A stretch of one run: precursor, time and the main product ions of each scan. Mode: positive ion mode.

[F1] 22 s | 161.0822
m=54.035 h=114; m=68.050 h=352; m=69.045 h=82
m=79.030 h=82; m=92.050 h=75; m=93.045 h=561
m=95.061 h=249; m=96.045 h=117; m=107.060 h=71
m=111.056 h=75; m=119.061 h=117; m=120.056 h=818
m=121.063 h=299; m=131.057 h=63; m=133.829 h=72
m=134.071 h=89; m=159.102 h=59; m=161.082 h=1000

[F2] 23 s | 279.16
m=73.067 h=41; m=106.945 h=41; m=149.023 h=1000

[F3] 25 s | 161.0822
m=54.035 h=82; m=68.050 h=332; m=69.045 h=87
m=79.029 h=85; m=93.045 h=551; m=95.061 h=118
m=96.045 h=127; m=105.070 h=68; m=108.055 h=86
m=111.056 h=96; m=119.061 h=196; m=119.086 h=57
m=120.056 h=845; m=121.064 h=332; m=134.071 h=91
m=161.082 h=1000

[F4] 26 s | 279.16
m=57.071 h=38; m=149.023 h=1000; m=171.791 h=45
m=219.058 h=49

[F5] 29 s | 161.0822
m=54.035 h=106; m=58.056 h=45; m=66.035 h=45
m=68.050 h=530; m=69.045 h=57; m=79.030 h=82
m=92.050 h=87; m=93.045 h=826; m=95.061 h=266
m=96.045 h=265; m=105.070 h=52; m=119.061 h=203
m=120.056 h=847; m=121.064 h=308; m=125.033 h=39
m=133.064 h=40; m=134.072 h=314; m=161.082 h=1000

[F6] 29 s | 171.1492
m=72.045 h=738; m=83.086 h=239; m=89.071 h=1000
m=171.149 h=793

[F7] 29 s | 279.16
m=57.071 h=34; m=71.086 h=43; m=149.023 h=1000
m=219.056 h=35

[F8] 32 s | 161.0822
m=54.034 h=83; m=68.050 h=243; m=71.022 h=45
m=71.058 h=43; m=79.030 h=83; m=84.067 h=46
m=92.050 h=70; m=93.045 h=621; m=95.061 h=85
m=96.045 h=122; m=119.061 h=262; m=120.056 h=657
m=120.064 h=82; m=121.064 h=216; m=134.072 h=96
m=161.082 h=1000

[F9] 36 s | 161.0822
m=54.034 h=120; m=68.050 h=369; m=69.045 h=64
m=79.030 h=94; m=81.023 h=64; m=93.045 h=657
m=93.947 h=65; m=94.041 h=65; m=95.061 h=144
m=96.045 h=119; m=105.070 h=70; m=107.061 h=101
m=108.056 h=86; m=120.056 h=706; m=121.064 h=441
m=134.071 h=141; m=156.939 h=60; m=161.082 h=1000

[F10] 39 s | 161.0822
m=68.050 h=438; m=79.030 h=95; m=91.951 h=47
m=92.050 h=70; m=93.045 h=821; m=95.061 h=76
m=96.045 h=339; m=107.060 h=49; m=108.056 h=63
m=119.060 h=236; m=120.056 h=998; m=121.064 h=359
m=134.072 h=242; m=161.082 h=1000

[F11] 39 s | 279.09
m=135.821 h=45; m=149.023 h=1000; m=195.204 h=40
m=279.093 h=254

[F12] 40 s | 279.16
m=50.165 h=44; m=53.235 h=34; m=55.796 h=34
m=65.493 h=221; m=149.023 h=1000

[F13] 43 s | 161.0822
m=54.035 h=89; m=56.997 h=40; m=67.030 h=49
m=68.050 h=340; m=79.030 h=71; m=93.045 h=666
m=95.061 h=50; m=96.045 h=211; m=105.045 h=46
m=111.056 h=50; m=119.061 h=114; m=120.056 h=711
m=121.064 h=215; m=133.064 h=57; m=134.072 h=189
m=144.055 h=61; m=161.082 h=1000

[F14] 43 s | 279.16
m=57.070 h=54; m=149.023 h=1000; m=219.056 h=44
m=237.830 h=38

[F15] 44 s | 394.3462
m=57.071 h=56; m=63.918 h=171; m=63.922 h=1000
m=76.013 h=51; m=394.347 h=456

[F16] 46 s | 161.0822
m=54.035 h=95; m=64.993 h=340; m=68.050 h=382
m=69.045 h=86; m=79.030 h=76; m=92.050 h=50
m=93.045 h=660; m=94.053 h=58; m=95.061 h=89
m=96.045 h=81; m=108.056 h=67; m=111.056 h=80
m=119.061 h=99; m=120.056 h=864; m=121.064 h=234
m=133.101 h=47; m=134.071 h=174; m=161.082 h=1000

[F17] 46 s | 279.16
m=57.070 h=64; m=149.023 h=1000; m=160.011 h=42
m=262.789 h=59

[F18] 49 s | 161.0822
m=54.035 h=55; m=67.030 h=51; m=68.050 h=166
m=79.030 h=138; m=92.050 h=49; m=93.045 h=319
m=95.061 h=82; m=96.045 h=92; m=105.070 h=38
m=107.061 h=45; m=108.056 h=42; m=119.060 h=94
m=120.056 h=570; m=121.064 h=461; m=133.063 h=42
m=134.071 h=232; m=135.066 h=51; m=161.082 h=1000

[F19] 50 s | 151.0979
m=61.011 h=1000; m=67.935 h=40; m=68.943 h=68
m=69.934 h=123; m=70.942 h=48; m=70.958 h=38
m=72.937 h=187; m=90.948 h=86; m=102.930 h=105
m=105.917 h=76; m=109.015 h=50; m=117.917 h=52
m=120.023 h=61; m=120.940 h=421; m=128.971 h=164
m=135.927 h=247; m=138.950 h=149; m=146.981 h=169

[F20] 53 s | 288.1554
m=58.066 h=80; m=64.909 h=45; m=85.065 h=98
m=86.069 h=26; m=126.103 h=1000; m=127.106 h=39
m=128.082 h=13; m=142.098 h=121; m=160.105 h=12
m=170.092 h=39; m=196.144 h=12; m=210.124 h=11
m=212.140 h=24; m=228.134 h=33; m=230.114 h=24
m=256.130 h=25; m=270.145 h=75; m=288.155 h=472

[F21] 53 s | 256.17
m=61.011 h=44; m=84.081 h=17; m=89.940 h=39
m=90.948 h=28; m=133.959 h=64; m=134.956 h=1000
m=150.951 h=550; m=152.967 h=231; m=154.097 h=53
m=168.962 h=85; m=177.949 h=21; m=178.946 h=447
m=182.129 h=20; m=194.129 h=95; m=195.960 h=17
m=196.957 h=200; m=238.155 h=277; m=239.158 h=22

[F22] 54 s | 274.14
m=55.935 h=103; m=61.011 h=199; m=62.019 h=177
m=71.930 h=100; m=72.938 h=129; m=79.022 h=150
m=90.948 h=229; m=105.917 h=321; m=117.917 h=198
m=118.925 h=238; m=126.103 h=1000; m=133.948 h=359
m=135.928 h=281; m=151.959 h=500; m=153.938 h=80
m=165.938 h=139; m=195.949 h=428; m=274.140 h=415

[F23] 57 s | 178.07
m=56.943 h=19; m=58.066 h=178; m=61.011 h=145
m=72.938 h=68; m=79.022 h=180; m=89.940 h=56
m=90.948 h=58; m=107.951 h=26; m=118.943 h=22
m=119.050 h=36; m=120.941 h=25; m=133.959 h=45
m=134.956 h=1000; m=150.951 h=708; m=152.967 h=287
m=160.064 h=653; m=161.067 h=19; m=168.962 h=126

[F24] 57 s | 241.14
m=84.081 h=485; m=84.960 h=225; m=85.085 h=38
m=86.060 h=22; m=102.971 h=23; m=109.076 h=40
m=132.065 h=25; m=136.112 h=47; m=162.974 h=144
m=178.134 h=135; m=179.137 h=26; m=180.984 h=120
m=184.108 h=60; m=194.129 h=1000; m=195.132 h=211
m=196.146 h=37; m=222.124 h=60; m=241.137 h=665

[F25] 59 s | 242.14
m=63.989 h=15; m=84.081 h=213; m=84.960 h=39
m=85.085 h=136; m=109.076 h=18; m=110.080 h=23
m=136.112 h=15; m=137.116 h=42; m=167.137 h=17
m=178.134 h=30; m=179.137 h=159; m=184.108 h=92
m=194.129 h=162; m=195.132 h=1000; m=196.134 h=110
m=197.148 h=52; m=210.124 h=22; m=242.138 h=433

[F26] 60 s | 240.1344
m=65.961 h=6; m=84.081 h=106; m=84.960 h=33
m=109.076 h=12; m=136.112 h=21; m=162.974 h=28
m=178.134 h=59; m=180.984 h=6; m=194.129 h=376
m=195.132 h=24; m=196.144 h=17; m=222.124 h=15
m=240.134 h=1000

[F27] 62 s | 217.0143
m=58.066 h=45; m=61.011 h=121; m=79.022 h=11
m=84.081 h=16; m=85.065 h=21; m=126.103 h=595
m=127.106 h=36; m=139.000 h=65; m=144.113 h=12
m=157.011 h=1000; m=158.014 h=15; m=174.985 h=12
m=199.004 h=21; m=217.014 h=35

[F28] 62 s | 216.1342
m=58.066 h=60; m=60.056 h=14; m=61.011 h=50
m=84.081 h=20; m=85.065 h=23; m=126.103 h=1000
m=127.106 h=42; m=139.000 h=36; m=157.011 h=467
m=157.086 h=17; m=216.135 h=173

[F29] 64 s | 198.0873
m=57.071 h=41; m=67.055 h=25; m=69.045 h=17
m=71.025 h=50; m=84.045 h=43; m=84.081 h=92
m=85.065 h=235; m=90.948 h=18; m=109.076 h=52
m=114.030 h=1000; m=120.921 h=20; m=152.082 h=91
m=154.097 h=16; m=166.098 h=78; m=174.985 h=43
m=180.077 h=472; m=181.080 h=25; m=198.087 h=462

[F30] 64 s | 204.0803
m=70.066 h=22; m=82.066 h=12; m=83.048 h=74
m=83.074 h=14; m=84.056 h=32; m=84.081 h=132
m=84.960 h=23; m=97.064 h=118; m=108.069 h=32
m=109.077 h=30; m=110.072 h=38; m=124.087 h=28
m=125.095 h=129; m=126.103 h=77; m=162.033 h=55
m=162.058 h=9; m=187.054 h=16; m=204.080 h=1000

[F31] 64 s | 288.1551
m=58.066 h=69; m=85.065 h=65; m=126.103 h=641
m=129.066 h=113; m=143.070 h=62; m=145.097 h=20
m=156.077 h=43; m=170.092 h=167; m=172.072 h=18
m=210.123 h=65; m=213.123 h=113; m=228.134 h=275
m=230.114 h=64; m=238.119 h=51; m=256.130 h=68
m=270.145 h=652; m=271.147 h=50; m=288.155 h=1000

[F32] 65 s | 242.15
m=72.081 h=25; m=84.081 h=45; m=84.960 h=69
m=85.085 h=30; m=140.082 h=32; m=142.098 h=77
m=162.974 h=21; m=180.984 h=22; m=182.129 h=24
m=184.108 h=340; m=185.112 h=21; m=192.113 h=29
m=195.132 h=51; m=210.124 h=31; m=214.155 h=27
m=223.127 h=49; m=224.140 h=61; m=242.150 h=1000

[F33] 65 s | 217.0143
m=58.066 h=21; m=61.011 h=118; m=79.022 h=14
m=84.081 h=16; m=85.065 h=16; m=126.103 h=133
m=139.000 h=68; m=157.011 h=1000; m=157.087 h=10
m=158.014 h=17; m=172.090 h=13; m=174.984 h=17
m=184.108 h=50; m=199.004 h=22; m=217.014 h=36

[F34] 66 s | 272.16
m=58.066 h=32; m=79.022 h=11; m=84.081 h=14
m=85.065 h=16; m=126.103 h=362; m=128.082 h=13
m=170.092 h=213; m=180.113 h=37; m=188.102 h=29
m=196.144 h=10; m=210.124 h=30; m=212.140 h=225
m=213.143 h=14; m=228.135 h=6; m=240.134 h=27
m=254.150 h=425; m=255.153 h=22; m=272.160 h=1000

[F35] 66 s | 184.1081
m=84.081 h=734; m=85.084 h=19; m=99.081 h=18
m=108.068 h=14; m=109.076 h=40; m=110.060 h=61
m=110.072 h=57; m=123.092 h=41; m=125.071 h=29
m=135.055 h=82; m=142.086 h=59; m=152.082 h=1000
m=153.086 h=41; m=167.081 h=17; m=184.108 h=892

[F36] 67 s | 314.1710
m=65.016 h=16; m=84.081 h=137; m=166.134 h=23
m=178.134 h=43; m=180.113 h=23; m=194.129 h=578
m=195.132 h=34; m=196.145 h=18; m=222.124 h=66
m=240.134 h=1000; m=241.137 h=61; m=314.171 h=600

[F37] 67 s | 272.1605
m=58.066 h=29; m=105.917 h=24; m=126.103 h=45
m=128.082 h=37; m=133.949 h=30; m=146.081 h=25
m=151.959 h=37; m=170.092 h=364; m=171.096 h=49
m=188.103 h=87; m=195.949 h=35; m=210.124 h=30
m=211.108 h=39; m=212.140 h=302; m=213.143 h=64
m=254.150 h=447; m=255.153 h=136; m=272.160 h=1000

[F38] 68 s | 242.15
m=84.045 h=134; m=84.081 h=565; m=84.960 h=75
m=96.081 h=73; m=100.051 h=30; m=116.071 h=57
m=126.103 h=143; m=140.082 h=111; m=142.097 h=48
m=159.076 h=287; m=162.973 h=27; m=180.113 h=41
m=184.108 h=554; m=185.112 h=29; m=210.124 h=81
m=212.139 h=46; m=224.139 h=83; m=242.150 h=1000

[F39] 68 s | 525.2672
m=65.881 h=13; m=84.081 h=22; m=190.136 h=11
m=194.129 h=150; m=240.134 h=333; m=241.138 h=12
m=296.036 h=10; m=314.171 h=1000; m=315.174 h=86

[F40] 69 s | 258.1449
m=58.066 h=33; m=85.065 h=61; m=101.950 h=29
m=114.066 h=135; m=126.103 h=492; m=134.956 h=33
m=152.082 h=49; m=156.077 h=1000; m=157.080 h=34
m=170.092 h=288; m=174.087 h=50; m=197.975 h=30
m=200.103 h=706; m=201.106 h=36; m=222.124 h=135
m=240.134 h=659; m=241.138 h=52; m=258.145 h=932

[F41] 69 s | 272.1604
m=58.066 h=19; m=84.081 h=16; m=126.103 h=49
m=128.082 h=19; m=157.011 h=9; m=170.092 h=225
m=172.096 h=17; m=180.077 h=15; m=180.113 h=57
m=188.103 h=51; m=194.129 h=9; m=210.124 h=24
m=211.109 h=13; m=212.139 h=228; m=228.135 h=15
m=254.150 h=504; m=255.152 h=30; m=272.160 h=1000

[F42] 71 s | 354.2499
m=79.022 h=11; m=96.081 h=110; m=114.092 h=489
m=126.103 h=31; m=128.082 h=41; m=131.117 h=44
m=181.134 h=15; m=206.128 h=36; m=207.113 h=11
m=224.139 h=29; m=227.175 h=588; m=228.178 h=30
m=273.955 h=8; m=280.164 h=16; m=294.216 h=14
m=336.236 h=13; m=337.223 h=47; m=354.249 h=1000

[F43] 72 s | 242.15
m=58.066 h=24; m=84.081 h=40; m=84.960 h=116
m=100.051 h=45; m=114.092 h=51; m=126.103 h=313
m=140.082 h=236; m=144.113 h=52; m=158.092 h=31
m=162.974 h=42; m=164.970 h=24; m=170.092 h=30
m=180.984 h=35; m=184.108 h=1000; m=185.112 h=55
m=196.145 h=62; m=224.139 h=125; m=242.150 h=656

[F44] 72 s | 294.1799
m=61.011 h=6; m=79.021 h=5; m=126.102 h=6
m=192.113 h=94; m=216.977 h=28; m=232.144 h=6
m=233.129 h=26; m=234.988 h=136; m=276.170 h=211
m=277.174 h=8; m=279.158 h=16; m=294.179 h=1000

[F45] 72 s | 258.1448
m=65.065 h=49; m=85.065 h=45; m=101.950 h=30
m=114.066 h=161; m=114.092 h=383; m=126.103 h=248
m=134.957 h=36; m=152.082 h=36; m=156.077 h=1000
m=157.080 h=39; m=170.092 h=363; m=174.088 h=74
m=197.975 h=34; m=200.103 h=728; m=222.124 h=35
m=240.134 h=484; m=241.137 h=39; m=258.145 h=962

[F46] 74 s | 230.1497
m=58.066 h=26; m=84.081 h=10; m=126.103 h=30
m=128.082 h=18; m=144.113 h=32; m=184.144 h=1000
m=185.148 h=62; m=194.129 h=148; m=195.132 h=11
m=212.139 h=188; m=213.143 h=13; m=230.150 h=287

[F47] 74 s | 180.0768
m=67.055 h=26; m=82.066 h=28; m=84.081 h=14
m=109.076 h=167; m=110.060 h=849; m=111.056 h=36
m=111.064 h=24; m=114.030 h=102; m=125.071 h=9
m=134.956 h=14; m=135.055 h=22; m=138.055 h=12
m=152.082 h=166; m=157.010 h=9; m=174.985 h=13
m=180.077 h=1000

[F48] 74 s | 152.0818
m=57.071 h=11; m=67.055 h=30; m=68.050 h=19
m=69.009 h=52; m=82.066 h=44; m=84.081 h=388
m=85.084 h=9; m=107.061 h=14; m=107.960 h=12
m=109.076 h=26; m=110.060 h=483; m=110.072 h=159
m=111.063 h=17; m=123.008 h=11; m=124.051 h=19
m=125.071 h=121; m=135.055 h=40; m=152.082 h=1000

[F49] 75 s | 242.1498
m=58.066 h=50; m=84.081 h=102; m=84.960 h=121
m=85.065 h=330; m=113.060 h=219; m=114.092 h=862
m=126.103 h=508; m=131.118 h=136; m=140.082 h=260
m=142.098 h=32; m=144.113 h=111; m=162.974 h=39
m=168.113 h=92; m=170.093 h=65; m=184.108 h=418
m=211.156 h=161; m=224.139 h=178; m=242.150 h=1000

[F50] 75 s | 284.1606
m=69.034 h=34; m=85.065 h=53; m=89.060 h=48
m=100.051 h=65; m=126.103 h=44; m=140.082 h=11
m=168.077 h=206; m=184.108 h=138; m=195.924 h=8
m=196.072 h=9; m=200.103 h=216; m=208.109 h=9
m=224.927 h=52; m=228.097 h=9; m=240.134 h=39
m=252.134 h=88; m=266.150 h=158; m=284.161 h=1000

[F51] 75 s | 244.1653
m=58.066 h=91; m=83.061 h=30; m=84.081 h=48
m=85.065 h=66; m=99.081 h=25; m=102.092 h=38
m=113.060 h=38; m=114.092 h=131; m=126.103 h=60
m=143.082 h=23; m=160.108 h=39; m=168.113 h=100
m=183.113 h=87; m=198.160 h=73; m=211.156 h=61
m=226.155 h=441; m=227.159 h=33; m=244.165 h=1000

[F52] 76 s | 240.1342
m=84.081 h=22; m=84.960 h=77; m=109.076 h=18
m=110.060 h=33; m=152.082 h=39; m=156.077 h=16
m=162.974 h=61; m=177.102 h=33; m=179.105 h=25
m=180.113 h=402; m=180.984 h=39; m=181.117 h=27
m=182.092 h=36; m=194.129 h=25; m=205.097 h=109
m=222.124 h=1000; m=223.127 h=90; m=240.134 h=86

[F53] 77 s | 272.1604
m=58.066 h=54; m=84.081 h=55; m=99.081 h=280
m=126.103 h=446; m=128.082 h=120; m=153.102 h=47
m=156.077 h=146; m=168.150 h=47; m=170.092 h=71
m=174.088 h=96; m=196.144 h=110; m=212.140 h=78
m=214.119 h=138; m=226.155 h=141; m=240.134 h=696
m=241.139 h=56; m=254.150 h=80; m=272.161 h=1000

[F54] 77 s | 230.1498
m=58.066 h=187; m=61.011 h=25; m=64.942 h=29
m=71.050 h=27; m=84.081 h=65; m=99.081 h=23
m=125.071 h=22; m=126.103 h=115; m=142.098 h=421
m=143.082 h=27; m=155.082 h=21; m=160.108 h=867
m=161.112 h=30; m=184.145 h=49; m=198.124 h=101
m=212.139 h=365; m=213.143 h=23; m=230.150 h=1000

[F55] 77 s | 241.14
m=84.081 h=24; m=84.960 h=170; m=109.076 h=24
m=110.060 h=40; m=126.103 h=34; m=152.082 h=48
m=162.974 h=104; m=177.102 h=42; m=179.105 h=29
m=180.113 h=437; m=180.984 h=85; m=181.117 h=86
m=182.093 h=33; m=205.097 h=119; m=206.101 h=28
m=222.124 h=1000; m=223.127 h=256; m=241.138 h=24

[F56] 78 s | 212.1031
m=67.055 h=10; m=84.081 h=837; m=85.085 h=24
m=88.076 h=20; m=99.081 h=25; m=110.060 h=44
m=110.072 h=42; m=125.071 h=18; m=126.103 h=33
m=127.106 h=17; m=152.082 h=1000; m=153.086 h=44
m=180.112 h=11; m=212.106 h=30

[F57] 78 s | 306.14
m=84.082 h=44; m=109.078 h=12; m=124.076 h=15
m=126.103 h=50; m=164.083 h=11; m=192.113 h=118
m=228.928 h=20; m=232.144 h=86; m=246.939 h=19
m=260.139 h=219; m=261.142 h=15; m=288.134 h=1000
m=289.137 h=86; m=306.144 h=191

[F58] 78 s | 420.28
m=58.066 h=20; m=126.103 h=58; m=142.097 h=28
m=166.133 h=38; m=194.129 h=1000; m=195.132 h=189
m=226.155 h=720; m=227.158 h=175; m=240.171 h=22
m=316.149 h=31; m=334.160 h=114

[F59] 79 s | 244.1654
m=58.066 h=110; m=72.081 h=55; m=84.081 h=37
m=102.092 h=62; m=118.087 h=26; m=126.103 h=57
m=142.098 h=116; m=143.082 h=33; m=160.108 h=68
m=166.995 h=56; m=180.149 h=27; m=183.113 h=103
m=185.006 h=46; m=198.160 h=79; m=208.145 h=31
m=226.155 h=585; m=227.159 h=54; m=244.166 h=1000

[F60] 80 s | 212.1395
m=84.081 h=1000; m=85.065 h=16; m=85.085 h=37
m=88.076 h=18; m=99.081 h=33; m=101.071 h=22
m=109.076 h=11; m=113.096 h=32; m=152.082 h=139
m=212.139 h=407

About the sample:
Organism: Euphorbiaceae
Instrument: Q-Exactive Plus
Preparation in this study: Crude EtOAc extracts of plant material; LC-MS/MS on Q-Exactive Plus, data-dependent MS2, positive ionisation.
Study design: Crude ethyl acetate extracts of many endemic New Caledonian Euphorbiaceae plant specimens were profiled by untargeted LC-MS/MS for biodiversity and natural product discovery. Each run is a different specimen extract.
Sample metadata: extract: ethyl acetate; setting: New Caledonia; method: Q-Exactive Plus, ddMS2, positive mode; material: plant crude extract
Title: New Caledonian Euphorbiaceae part2
